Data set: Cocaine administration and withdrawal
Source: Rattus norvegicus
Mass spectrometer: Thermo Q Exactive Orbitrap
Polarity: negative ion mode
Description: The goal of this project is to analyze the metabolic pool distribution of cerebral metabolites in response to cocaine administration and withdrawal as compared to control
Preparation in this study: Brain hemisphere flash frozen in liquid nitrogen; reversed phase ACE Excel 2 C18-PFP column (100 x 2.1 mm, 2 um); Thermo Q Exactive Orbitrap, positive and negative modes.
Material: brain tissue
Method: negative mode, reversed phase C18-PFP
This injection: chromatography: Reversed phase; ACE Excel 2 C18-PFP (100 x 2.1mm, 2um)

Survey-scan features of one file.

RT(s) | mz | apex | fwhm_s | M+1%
74 | 963.0 | 3.6e4 | 2 | 36
74 | 359.1 | 1.8e4 | 3 | 24
74 | 925.2 | 1.7e4 | 12 | -
74 | 962.4 | 1.1e4 | 3 | -
74 | 187.1 | 6.8e3 | 3 | -
75 | 216.1 | 1.4e4 | 3 | -
75 | 996.0 | 1.3e4 | 2 | 51
75 | 203.1 | 8.3e3 | 2 | -
75 | 180.1 | 1.7e4 | 3 | 22
75 | 361.1 | 1.5e4 | 3 | 28
76 | 405.2 | 5.7e3 | 3 | 32
76 | 207.0 | 8.1e3 | 2 | -
77 | 544.2 | 1.2e4 | 2 | 17
78 | 494.2 | 2.9e4 | 4 | -
78 | 358.2 | 1.5e4 | 3 | -
78 | 494.8 | 1.4e4 | 4 | 25
78 | 191.1 | 1.3e4 | 2 | 20
78 | 235.0 | 1.1e4 | 2 | -
78 | 206.1 | 1.1e4 | 3 | -
78 | 329.2 | 8.0e3 | 4 | -
78 | 299.2 | 6.0e3 | 2 | -
78 | 190.0 | 5.7e3 | 2 | -
79 | 245.2 | 1.9e4 | 2 | 14
79 | 466.0 | 1.2e4 | 2 | 26
79 | 236.1 | 1.0e4 | 2 | -
79 | 277.1 | 6.7e3 | 4 | -
79 | 993.1 | 8.9e3 | 4 | 28
79 | 929.0 | 8.2e3 | 3 | 36
79 | 288.0 | 8.0e3 | 2 | -
80 | 461.3 | 1.3e4 | 3 | 27
80 | 396.3 | 8.8e3 | 2 | -
80 | 230.1 | 8.4e3 | 3 | -
81 | 243.1 | 3.3e4 | 3 | 15
81 | 335.1 | 2.2e4 | 2 | 24
81 | 181.1 | 1.2e4 | 2 | 13
81 | 575.2 | 3.4e4 | 2 | 15
81 | 337.2 | 1.6e4 | 1 | 22
81 | 149.1 | 6.5e3 | 2 | -
82 | 215.1 | 1.2e4 | 2 | -
82 | 656.4 | 3.3e4 | 2 | 24
82 | 398.2 | 2.2e4 | 1 | 25
82 | 273.2 | 1.7e4 | 2 | -
82 | 407.2 | 9.2e3 | 2 | 19
82 | 499.3 | 8.7e3 | 2 | 51
82 | 491.2 | 7.7e3 | 3 | -
82 | 582.3 | 6.5e3 | 2 | 27
83 | 370.0 | 2.2e4 | 3 | 14
83 | 884.2 | 9.2e3 | 3 | -
83 | 364.1 | 6.3e3 | 1 | 36
83 | 300.2 | 5.6e3 | 2 | -
83 | 385.2 | 2.8e4 | 2 | 19
83 | 802.8 | 2.2e4 | 2 | 30
83 | 515.1 | 7.0e3 | 1 | -
83 | 473.0 | 6.1e3 | 4 | 44
83 | 936.8 | 6.0e3 | 2 | -
83 | 964.8 | 1.9e4 | 2 | -
83 | 841.1 | 1.5e4 | 2 | 40
83 | 930.1 | 9.7e3 | 2 | -
83 | 360.2 | 6.0e3 | 3 | -
84 | 224.1 | 1.6e4 | 2 | -
84 | 148.1 | 1.3e4 | 2 | -
84 | 581.3 | 1.2e4 | 2 | -
84 | 922.1 | 9.5e3 | 2 | 78
84 | 402.2 | 8.3e3 | 3 | -
84 | 503.1 | 6.5e3 | 2 | -
84 | 401.2 | 2.8e4 | 2 | 21
84 | 556.3 | 2.4e4 | 3 | -
84 | 274.1 | 2.2e4 | 2 | 16
84 | 188.1 | 2.1e4 | 2 | 18
84 | 358.2 | 1.4e4 | 2 | 28
84 | 661.9 | 1.2e4 | 2 | -
84 | 362.1 | 8.4e3 | 2 | -
84 | 858.1 | 6.2e3 | 1 | 30
85 | 340.2 | 5.7e3 | 3 | -
85 | 194.1 | 4.0e4 | 3 | 16
85 | 225.1 | 6.8e3 | 2 | -
85 | 215.0 | 6.3e3 | 2 | -
86 | 440.2 | 1.2e4 | 2 | 32
86 | 520.9 | 1.1e4 | 2 | -
86 | 525.0 | 9.7e3 | 2 | -
86 | 269.2 | 8.0e3 | 2 | -
86 | 458.3 | 6.4e3 | 3 | -
86 | 433.3 | 6.1e3 | 2 | -
86 | 370.2 | 1.4e4 | 2 | -
86 | 495.1 | 1.4e4 | 2 | 19
86 | 341.0 | 1.2e4 | 2 | -
86 | 155.1 | 1.2e4 | 2 | -
86 | 469.0 | 9.0e3 | 2 | -
86 | 281.1 | 8.7e3 | 4 | 32
86 | 546.2 | 6.6e3 | 2 | -
86 | 494.1 | 5.9e3 | 2 | -
86 | 412.2 | 5.7e3 | 2 | 45
86 | 329.1 | 4.0e4 | 2 | 22
86 | 276.0 | 1.0e4 | 2 | -
86 | 306.1 | 9.2e3 | 2 | -
86 | 261.2 | 7.5e3 | 3 | -
86 | 314.2 | 7.3e3 | 2 | -
86 | 520.1 | 6.1e3 | 3 | -
87 | 553.9 | 2.6e4 | 2 | 51
87 | 263.9 | 1.4e4 | 2 | -
